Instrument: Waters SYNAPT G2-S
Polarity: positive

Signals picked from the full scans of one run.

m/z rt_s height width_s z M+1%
269.080 34 3.5e4 4 - -
287.090 34 5.1e3 4 - -
663.452 34 4.9e3 4 - -
339.052 36 3.4e4 3 - -
273.065 36 1.1e4 3 - -
232.135 36 7.4e3 3 - -
243.065 36 3.7e3 4 - -
223.132 36 3.6e3 3 - -
203.000 36 3.2e3 3 - -
229.016 36 2.9e3 3 - -
216.138 37 3.1e5 4 - -
285.075 37 4.0e4 4 1 15
202.121 37 2.7e4 4 - -
313.070 37 2.1e4 4 - -
214.122 37 1.2e4 3 - -
173.083 37 1.1e4 4 - -
172.075 37 8.1e3 4 - -
257.080 37 7.2e3 7 - -
145.088 37 6.7e3 3 - -
186.091 37 6.0e3 3 - -
188.106 37 5.6e3 6 1 19
174.091 37 5.5e3 7 - -
225.053 37 4.2e3 3 - -
139.039 37 4.0e3 4 - -
204.138 37 2.9e3 4 - -
250.180 37 2.8e3 3 - -
167.106 37 2.8e3 7 - -
255.065 38 1.2e6 4 1 13
190.122 38 4.8e4 4 - -
323.058 38 4.2e4 3 - -
243.101 38 2.6e4 5 - -
123.044 38 2.4e4 5 1 8
335.021 38 2.1e4 4 - -
133.064 38 8.6e3 4 - -
107.049 38 7.6e3 4 - -
211.169 38 6.4e3 3 - -
199.075 38 6.1e3 4 - -
119.085 38 2.9e3 6 - -
160.076 38 2.9e3 9 1 19
181.064 38 2.9e3 7 - -
152.062 38 2.8e3 4 - -
234.149 39 2.3e5 4 1 11
287.054 39 1.6e4 4 1 17
367.011 39 9.8e3 3 - -
175.148 39 8.1e3 3 - -
121.101 39 5.9e3 5 - -
193.158 39 5.6e3 3 - -
176.107 39 5.5e3 4 - -
192.138 39 5.4e3 4 - -
251.162 39 4.5e3 4 - -
148.075 39 3.7e3 5 - -
165.054 39 2.8e3 4 - -
353.030 40 1.0e4 4 - -
164.070 40 9.7e3 4 - -
230.118 40 9.0e3 4 - -
198.058 40 4.4e3 4 - -
193.049 40 4.3e3 4 - -
176.070 40 3.9e3 5 - -
112.075 40 3.4e3 3 - -
369.026 40 2.8e3 4 - -
153.054 40 2.7e3 5 - -
134.060 41 4.7e5 3 - -
351.016 41 1.4e5 4 1 13
106.065 41 2.7e4 3 - -
337.037 41 1.0e4 3 - -
118.065 41 6.0e3 9 - -
116.049 41 5.3e3 3 - -
246.113 41 3.9e3 7 - -
211.144 41 3.2e3 6 - -
259.095 41 3.0e3 3 - -
133.052 41 2.9e3 4 - -
177.102 42 1.6e4 3 - -
301.070 42 1.4e4 4 1 16
110.060 42 1.1e4 4 - -
156.102 42 4.8e3 3 - -
381.026 42 2.9e3 5 - -
162.055 43 3.7e4 5 1 8
285.075 43 3.0e4 4 1 17
242.012 43 3.7e3 4 - -
348.183 43 3.5e3 5 - -
196.097 43 3.4e3 5 - -
284.330 43 3.3e3 3 - -
166.086 43 2.9e3 7 - -
182.129 44 1.5e5 3 - -
335.021 44 1.3e5 3 - -
122.060 44 1.2e5 4 1 6
202.017 44 1.0e5 4 - -
346.167 44 4.7e4 3 - -
209.128 44 1.1e4 4 - -
128.107 44 9.9e3 4 - -
179.143 44 9.6e3 5 - -
190.086 44 5.8e3 5 - -
203.118 44 3.9e3 5 - -
149.060 44 3.7e3 4 - -
127.086 44 3.1e3 6 - -
172.075 44 3.1e3 4 - -
140.071 44 2.6e3 4 - -
344.152 45 8.6e4 4 - -
327.200 45 3.7e4 3 1 16
234.149 45 2.7e4 4 1 15
168.113 45 2.6e4 3 1 10
298.096 45 1.6e4 3 - -
219.137 45 1.3e4 4 - -
133.086 45 1.1e4 3 - -
136.061 45 1.0e4 4 - -
283.174 45 1.0e4 3 - -
174.091 45 8.3e3 4 - -
166.049 45 8.2e3 4 - -
175.126 45 7.9e3 3 - -
379.167 45 7.4e3 3 1 33
237.123 45 6.7e3 4 - -
126.022 45 6.6e3 5 - -
268.153 45 6.6e3 6 - -
151.111 45 6.4e3 5 - -
360.146 45 6.1e3 3 - -
177.112 45 6.1e3 3 - -
313.070 45 6.1e3 4 - -
185.080 45 5.7e3 3 - -
237.148 45 5.3e3 5 - -
235.107 45 5.3e3 3 - -
316.120 45 4.9e3 3 - -
191.107 45 4.9e3 4 - -
177.127 45 4.4e3 4 - -
146.060 45 4.3e3 4 - -
149.096 45 4.3e3 10 - -
265.155 45 3.9e3 6 - -
179.107 45 3.9e3 4 - -
153.054 45 3.8e3 4 - -
372.231 45 3.8e3 4 - -
180.112 45 3.7e3 5 - -
305.155 45 3.7e3 4 - -
301.219 45 3.6e3 4 - -
133.101 45 3.6e3 6 - -
239.147 45 3.5e3 3 - -
163.111 45 3.5e3 12 - -
137.096 45 3.5e3 4 - -
193.158 45 3.5e3 5 - -
342.137 45 3.4e3 3 - -
349.181 45 3.3e3 3 - -
178.086 45 3.3e3 6 - -
220.063 45 3.2e3 8 - -
242.175 45 3.2e3 3 - -
158.096 45 3.2e3 4 - -
137.059 45 3.1e3 11 - -
145.101 45 3.1e3 7 - -
165.127 45 3.1e3 5 - -
109.101 45 3.1e3 5 - -
227.139 45 3.1e3 5 - -
216.138 45 3.0e3 4 - -
235.132 45 3.0e3 13 - -
153.090 45 2.9e3 4 - -
365.156 45 2.8e3 4 - -
229.122 45 2.8e3 3 - -
330.173 45 2.7e3 5 - -
221.153 45 2.7e3 5 - -
126.055 45 2.7e3 4 - -
196.170 45 2.7e3 7 - -
191.143 45 2.6e3 4 - -
297.137 45 2.6e3 6 - -
276.125 45 2.6e3 5 - -
165.091 45 2.6e3 4 - -
123.116 45 2.6e3 12 - -
151.076 45 2.5e3 4 - -
410.180 46 1.1e5 3 1 19
400.268 46 1.1e4 3 - -
298.201 46 1.0e4 3 - -
266.138 46 6.6e3 4 - -
402.283 46 4.5e3 3 - -
211.108 46 4.4e3 8 - -
262.111 46 3.7e3 8 - -
238.144 46 3.7e3 13 - -
197.128 46 3.5e3 8 - -
134.096 46 3.0e3 16 - -
189.127 46 2.9e3 6 - -
195.101 46 2.8e3 5 - -
226.143 46 2.7e3 4 - -
263.164 46 2.6e3 5 - -
127.039 47 4.2e4 7 1 5
245.095 47 3.0e4 3 1 10
215.084 47 1.0e4 9 1 13
123.055 47 8.9e3 8 - -
310.163 47 7.2e3 4 1 22
398.253 47 7.1e3 4 - -
256.154 47 6.4e3 4 - -
279.083 47 6.0e3 9 - -
461.107 47 5.0e3 3 - -
239.139 47 4.4e3 16 - -
167.081 47 3.8e3 17 - -
240.159 47 3.4e3 12 - -
325.150 47 2.9e3 3 - -
250.144 47 2.9e3 9 - -
377.152 47 2.7e3 4 - -
144.102 48 5.9e3 9 - -
181.122 48 2.7e3 10 - -
137.107 48 2.7e3 10 - -
281.149 49 3.0e3 10 1 21
188.074 51 7.4e3 14 1 12
242.138 51 4.3e3 9 - -
270.169 52 1.2e4 14 1 18
252.159 52 1.1e4 14 1 13
374.252 52 7.2e3 22 1 24
208.096 52 3.4e3 16 - -
309.144 52 3.3e3 15 - -
105.069 52 2.7e3 19 - -
153.066 53 5.2e4 16 1 7
131.049 53 1.9e4 10 1 10
103.054 53 1.3e4 12 1 10
168.065 53 5.1e3 22 - -
297.144 54 7.4e3 21 1 20
108.044 54 4.7e3 19 1 10
136.039 55 1.3e5 16 1 6
154.050 55 2.5e4 14 1 7
213.123 56 2.9e3 21 - -
114.091 58 3.4e3 15 - -
142.086 59 3.7e3 13 1 13
199.107 60 5.4e3 18 - -
181.097 60 5.2e3 28 1 15
166.122 61 4.4e3 40 1 13
304.299 61 3.6e3 14 - -
140.071 62 6.6e3 16 - -
125.071 63 5.0e3 20 1 8
154.086 63 2.9e3 17 - -
211.118 64 1.3e4 24 1 15
154.097 64 1.0e4 23 - -
278.136 64 3.4e3 20 - -
112.087 64 2.6e3 15 - -
140.082 65 1.6e4 24 1 9
139.098 65 6.3e3 17 1 10
319.126 65 2.9e3 22 1 22
183.112 67 6.3e3 15 1 15
167.092 68 3.4e4 16 1 9
150.055 68 1.2e4 9 - -
184.097 68 6.6e3 26 1 13
194.190 68 5.6e3 9 1 15
122.071 68 4.2e3 17 - -
160.096 68 3.1e3 16 - -
292.151 68 3.1e3 20 1 19
152.070 68 2.7e3 31 - -
301.064 69 4.6e3 10 1 13
310.163 70 3.4e3 18 - -
264.120 71 2.9e3 21 - -
246.133 71 2.8e3 24 - -
255.067 76 4.6e3 7 - -
235.118 77 1.6e4 19 - -
155.081 78 4.0e3 19 - -
255.073 78 3.4e3 9 - -
355.099 78 2.5e3 18 1 24
311.073 79 1.3e4 11 1 12
409.182 79 4.2e3 19 - -
252.120 79 3.8e3 21 - -
230.092 79 3.3e3 8 - -
441.114 79 3.3e3 16 1 25
327.047 79 3.0e3 11 - -
161.107 80 5.2e4 6 1 10
136.061 80 1.6e4 13 1 6
268.103 80 8.6e3 31 1 22
457.088 80 4.5e3 16 - -
151.061 80 3.8e3 35 - -
248.103 80 2.8e3 10 - -
197.128 81 1.1e4 12 - -
130.086 83 8.5e3 25 - -
316.211 83 3.6e3 16 1 23
360.361 84 6.1e3 26 - -
127.039 86 3.3e3 26 - -
243.101 89 5.3e3 44 1 20
150.055 89 4.9e3 11 - -
436.158 90 4.2e3 42 1 23
383.111 90 2.8e3 48 1 29
139.050 91 3.9e4 17 1 7
142.086 93 7.6e3 28 1 9
177.102 99 1.5e5 6 1 9
114.066 99 7.4e4 26 1 5
149.071 99 4.3e3 7 - -
227.125 100 2.8e3 25 - -
116.107 101 7.0e3 6 1 8
149.107 104 1.7e5 6 1 7
184.063 104 9.1e3 25 - -
410.179 110 3.2e3 8 1 22
166.072 112 5.4e4 16 1 7
366.154 112 9.5e3 48 1 19
273.075 112 7.8e3 26 1 20
149.046 112 4.2e3 14 1 8
316.211 112 3.5e3 18 - -
126.066 112 3.4e3 18 - -
447.091 113 2.1e4 33 1 22
271.060 113 1.4e4 28 1 16
190.050 113 1.1e4 16 1 13
449.105 113 4.4e3 21 - -
144.044 113 3.9e3 18 - -
131.049 116 8.2e3 9 - -
103.054 116 6.2e3 8 1 12
121.064 116 2.9e3 5 - -
279.133 117 3.4e3 25 - -
179.118 117 2.8e3 8 1 8
115.086 117 2.6e3 5 - -
146.117 119 4.1e3 5 - -
112.112 120 1.1e4 5 1 8
183.113 120 9.2e3 8 1 9
128.107 120 3.3e3 5 - -
118.122 120 3.3e3 5 - -
257.095 120 3.0e3 7 1 20
227.102 120 2.6e3 14 1 19
130.122 121 4.2e4 5 1 8
179.081 121 3.2e3 14 - -
174.149 122 7.1e3 9 1 16
112.050 122 5.8e3 43 1 6
317.095 122 3.9e3 20 1 14
166.086 122 3.7e3 5 1 8
165.102 127 5.7e4 6 1 9
159.051 128 5.5e3 20 1 6
297.144 129 4.8e3 23 1 19
334.121 129 4.0e3 17 1 15
176.078 129 3.8e3 18 - -
237.123 129 2.7e3 26 1 26
650.208 131 2.6e3 14 1 18
270.170 132 4.2e3 8 1 17
252.159 132 3.2e3 8 1 22
377.145 133 5.8e3 38 1 21
118.065 134 9.8e3 13 1 11
112.112 134 2.8e3 13 1 9
105.033 135 6.5e3 10 1 10
180.066 136 3.0e3 8 1 11
130.065 140 9.4e3 12 1 11
233.092 141 2.6e3 9 - -
200.128 142 5.3e3 6 1 10
181.061 145 2.9e3 10 - -
135.055 146 3.0e3 10 - -
170.081 148 7.8e3 15 1 13
336.052 149 2.7e3 21 - -
150.091 151 1.3e4 16 - -
497.058 152 3.6e3 21 1 32
160.133 153 9.1e3 21 1 8
338.049 153 5.7e3 20 - -
448.049 153 4.1e3 21 - -
607.058 153 2.7e3 17 - -
340.046 154 4.7e3 20 - -
138.055 156 2.8e4 22 1 8
446.052 157 7.3e3 20 1 28
444.055 157 6.0e3 19 - -
605.061 157 2.6e3 19 - -
391.052 157 2.6e3 19 - -
499.055 158 4.8e3 19 1 25
366.154 161 3.5e4 5 1 16
190.122 161 5.3e3 5 - -
316.211 161 4.3e3 21 1 20
178.053 161 3.1e3 5 - -
126.055 161 2.8e3 21 - -
187.123 161 2.7e3 5 - -
297.144 162 9.6e3 6 1 15
150.077 162 6.6e3 10 - -
126.066 162 4.7e3 6 - -
177.054 162 4.4e3 6 - -
255.133 162 3.2e3 6 - -
192.102 163 4.6e3 9 - -
134.096 163 3.8e3 9 1 11
279.133 164 1.6e4 8 1 16
175.123 164 1.2e4 7 1 14
237.123 164 1.1e4 7 1 12
251.139 164 7.0e3 8 1 20
148.112 164 4.9e3 8 - -
219.112 164 4.8e3 8 1 17
299.159 164 4.7e3 6 1 16
191.118 164 4.3e3 8 1 14
266.139 164 3.6e3 30 - -
177.102 165 1.3e4 16 1 13
319.126 165 5.4e3 7 1 20
445.111 165 3.2e3 8 1 27
137.046 166 2.7e3 12 - -
146.060 168 3.8e3 13 - -
124.075 169 6.8e3 17 1 11
243.101 170 1.1e4 8 1 17
436.159 170 9.8e3 8 1 22
383.111 170 6.6e3 8 1 24
304.299 170 3.9e3 46 - -
123.044 170 3.0e3 9 - -
273.075 171 1.5e4 8 1 14
449.106 171 6.5e3 8 1 26
116.070 171 5.3e3 19 1 10
263.139 172 1.1e4 18 1 17
149.107 173 7.6e3 15 - -
374.253 173 5.8e3 13 1 22
372.237 174 2.9e3 24 - -
232.154 175 4.8e3 20 1 16
158.027 175 3.5e3 7 1 17
332.331 176 1.9e4 49 1 25
301.211 176 7.0e3 6 1 19
268.117 176 3.6e3 19 1 21
280.165 180 7.5e3 26 - -
447.091 181 4.8e4 8 1 19
271.060 181 3.0e4 8 1 15
178.050 185 4.2e3 14 1 10
206.045 186 5.1e4 11 1 11
160.039 186 8.7e3 14 1 10
188.034 186 8.4e3 12 1 12
181.086 186 5.4e3 7 1 10
201.066 186 4.4e3 14 1 15
237.148 186 4.1e3 7 1 17
158.118 192 6.9e5 18 1 6
257.080 192 1.2e4 10 1 17
433.111 192 5.2e3 10 1 21
